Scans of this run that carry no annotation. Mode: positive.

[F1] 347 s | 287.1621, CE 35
dominant:
251.092
major:
212.899
minor:
156.154	185.055	186.162	210.031	211.029	240.266	252.159	258.228	268.873	269.940
trace:
208.933	211.963

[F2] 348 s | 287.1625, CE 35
dominant:
211.043	251.123
major:
185.096	209.073	210.039	212.831	268.838
minor:
105.968	110.967	155.054	186.119	189.953	197.154	211.919	219.251	240.941	252.131	270.065

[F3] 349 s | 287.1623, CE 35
dominant:
155.148	185.139	210.889	268.195	268.897
major:
106.072	198.242	208.877	210.045	251.110	258.110
minor:
188.996	214.870	226.243	240.121	241.138	264.786	270.041

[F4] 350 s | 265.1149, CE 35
dominant:
132.977

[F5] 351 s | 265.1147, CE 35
dominant:
133.001

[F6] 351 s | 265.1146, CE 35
dominant:
132.982

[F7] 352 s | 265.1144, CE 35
dominant:
133.056

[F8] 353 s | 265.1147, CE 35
dominant:
133.078

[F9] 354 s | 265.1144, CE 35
dominant:
133.048

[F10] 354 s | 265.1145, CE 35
dominant:
133.039

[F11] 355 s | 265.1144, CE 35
dominant:
132.982
minor:
122.125

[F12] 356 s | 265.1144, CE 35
dominant:
133.006
minor:
122.089	144.032

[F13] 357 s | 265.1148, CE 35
dominant:
133.029
minor:
122.136	144.019

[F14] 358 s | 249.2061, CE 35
dominant:
172.996
major:
115.017
minor:
100.950	116.960	175.035
trace:
174.061	231.200

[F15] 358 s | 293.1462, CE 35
dominant:
147.021
major:
249.025
minor:
130.071

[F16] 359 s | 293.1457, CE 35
dominant:
147.032
major:
249.051
minor:
130.024

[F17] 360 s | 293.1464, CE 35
dominant:
147.029
major:
249.059
trace:
130.167

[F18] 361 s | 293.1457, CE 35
dominant:
147.004
major:
249.063
trace:
130.125

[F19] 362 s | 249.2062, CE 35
dominant:
172.994
major:
114.950
minor:
101.042	117.073	174.036	174.899	231.077

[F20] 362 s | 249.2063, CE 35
dominant:
173.029
major:
114.996
minor:
101.032	116.990	174.985
trace:
174.035	231.038

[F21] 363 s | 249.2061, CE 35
dominant:
173.000
major:
115.002
minor:
101.008	116.977	174.920
trace:
173.957	231.046

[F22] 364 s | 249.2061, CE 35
dominant:
173.031
major:
114.983
minor:
117.099	175.092	231.097
trace:
100.985	174.075

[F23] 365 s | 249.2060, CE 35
dominant:
173.028
major:
115.115
minor:
101.043	117.012	175.133
trace:
231.008

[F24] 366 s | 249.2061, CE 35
dominant:
173.004
major:
114.948
minor:
101.010	117.014	175.121	230.995
trace:
174.057

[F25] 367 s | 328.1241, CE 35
dominant:
148.039
minor:
130.125

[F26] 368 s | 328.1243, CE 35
dominant:
148.051
minor:
130.009

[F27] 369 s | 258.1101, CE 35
dominant:
104.054

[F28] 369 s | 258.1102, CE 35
dominant:
104.079
minor:
105.202

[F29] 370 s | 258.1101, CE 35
dominant:
104.014
minor:
105.021

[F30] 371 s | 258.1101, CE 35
dominant:
104.059
minor:
105.197

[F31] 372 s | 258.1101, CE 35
dominant:
104.038
minor:
105.127

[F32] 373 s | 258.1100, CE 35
dominant:
104.075
minor:
105.105

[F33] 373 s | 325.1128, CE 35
dominant:
288.830
minor:
127.054	145.089	162.962	253.076	258.872	271.043	306.950

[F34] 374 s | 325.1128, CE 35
dominant:
288.781
minor:
127.027	145.014	162.930	253.005	258.854	271.033
trace:
307.021

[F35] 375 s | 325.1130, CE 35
dominant:
288.835
minor:
144.958	163.047	253.107	258.816	270.998	307.001
trace:
127.076

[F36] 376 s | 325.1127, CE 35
dominant:
288.855
minor:
127.104	144.969	163.010	253.000	258.943	270.902	307.023

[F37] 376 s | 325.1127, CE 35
dominant:
288.843
minor:
127.099	144.922	162.892	253.053	258.822	270.959	307.002

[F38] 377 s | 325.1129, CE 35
dominant:
288.942
major:
270.961
minor:
127.056	145.122	163.007	252.995	258.736	288.321	306.965

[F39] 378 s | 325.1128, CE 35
dominant:
288.885
minor:
127.016	144.990	162.949	252.974	258.848	270.977	288.257	307.025

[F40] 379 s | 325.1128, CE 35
dominant:
288.767
minor:
127.090	145.051	162.943	253.048	258.817	271.034
trace:
307.079

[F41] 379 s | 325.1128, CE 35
dominant:
288.816
minor:
127.013	145.007	162.989	252.999	258.862	271.021	306.999

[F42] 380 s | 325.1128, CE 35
dominant:
288.779
minor:
145.026	162.979	253.039	258.998	271.002	306.980
trace:
127.055

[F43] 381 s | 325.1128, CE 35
dominant:
288.820
major:
271.068
minor:
126.981	145.054	162.982	253.004	258.788	306.993

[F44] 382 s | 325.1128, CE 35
dominant:
288.809
minor:
126.971	145.071	162.918	252.986	258.988	271.012	307.075

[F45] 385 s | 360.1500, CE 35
dominant:
324.846
minor:
162.833	288.813	325.959	342.034

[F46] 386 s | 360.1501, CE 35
dominant:
324.878
minor:
162.862	288.818	326.001	342.028

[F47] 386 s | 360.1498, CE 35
dominant:
324.871
minor:
162.946	288.885	342.004
trace:
326.045

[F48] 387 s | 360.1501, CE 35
dominant:
324.855
minor:
162.903	288.809	325.911	342.048

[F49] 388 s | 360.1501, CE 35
dominant:
324.865
minor:
162.877	288.849	342.083	342.843

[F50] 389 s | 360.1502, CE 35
dominant:
324.882
minor:
162.904	288.920	341.932	342.893

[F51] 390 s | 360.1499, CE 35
dominant:
324.887
minor:
162.911	289.065	306.742	342.094	342.862

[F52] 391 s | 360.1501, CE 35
dominant:
324.833
major:
342.743
minor:
288.806	307.023
trace:
180.129

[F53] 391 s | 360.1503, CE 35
dominant:
324.787
major:
342.853
minor:
198.066	288.828	306.954	342.224
trace:
162.970	179.984	276.853

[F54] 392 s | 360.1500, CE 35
dominant:
324.916	342.752
minor:
180.116	276.790	289.120	306.901	324.213
trace:
162.907	198.086

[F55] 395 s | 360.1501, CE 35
dominant:
324.730	342.788
minor:
276.756	288.808	306.823
trace:
180.009	198.144

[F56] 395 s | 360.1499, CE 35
dominant:
324.779	342.733
minor:
289.080	306.752
trace:
179.979	198.106	277.008

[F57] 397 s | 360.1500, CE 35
dominant:
324.789	342.752
minor:
276.868	288.847	306.948
trace:
162.948	180.027	198.044

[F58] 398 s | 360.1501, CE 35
dominant:
324.756
major:
342.746
minor:
289.012	306.818
trace:
162.922	180.041	198.137	276.789

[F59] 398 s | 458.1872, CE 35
dominant:
277.818	295.689
major:
342.872
minor:
325.133

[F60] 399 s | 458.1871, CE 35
dominant:
162.838	277.983
major:
258.853	276.841

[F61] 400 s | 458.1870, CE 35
dominant:
295.829
major:
443.173

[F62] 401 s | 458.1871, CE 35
dominant:
296.134	325.055	342.392
major:
144.897	163.054	295.269

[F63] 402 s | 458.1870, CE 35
dominant:
278.100	295.901
major:
258.447

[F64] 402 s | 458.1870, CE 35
dominant:
277.799	295.962
major:
342.923
minor:
198.474

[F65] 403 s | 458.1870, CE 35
dominant:
325.155
minor:
277.759	295.963

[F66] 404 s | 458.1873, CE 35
dominant:
278.288
minor:
295.894	324.950
trace:
344.019

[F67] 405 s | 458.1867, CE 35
dominant:
295.959	342.995
major:
258.967	276.820	278.273	298.798
minor:
324.829

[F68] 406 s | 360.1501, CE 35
dominant:
324.773	342.714
minor:
276.747	288.987	306.798
trace:
180.095	198.072

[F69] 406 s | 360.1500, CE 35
dominant:
324.776
major:
342.788
minor:
180.021	288.890	306.986	342.136
trace:
127.020	162.971	198.070

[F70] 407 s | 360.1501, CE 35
dominant:
324.930
major:
342.819
minor:
180.014	276.823	288.836	306.849	324.123	342.186
trace:
163.018

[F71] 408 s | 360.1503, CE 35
dominant:
324.808	342.776
minor:
180.087	198.051	276.778	288.953	306.899	324.141
trace:
162.993

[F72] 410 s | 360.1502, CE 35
dominant:
324.767	342.777
minor:
180.099	276.698	288.831	306.977
trace:
163.031

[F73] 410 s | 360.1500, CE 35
dominant:
324.724
major:
342.991
minor:
276.879	288.879	306.998	342.320
trace:
162.845	180.078	198.108

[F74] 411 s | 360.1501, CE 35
dominant:
324.731
major:
342.852
minor:
180.062	289.009	306.942	342.243
trace:
162.890	198.101	258.860	276.806

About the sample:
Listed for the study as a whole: Lotus japonicus, blank sample
Mass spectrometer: LTQ-FT (Thermo Fisher Scientific)
Sample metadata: organism: Lotus japonicus; ecotype: MG-20; tissue: flower
Dataset: Lotus japonicus flower metabolite analysis
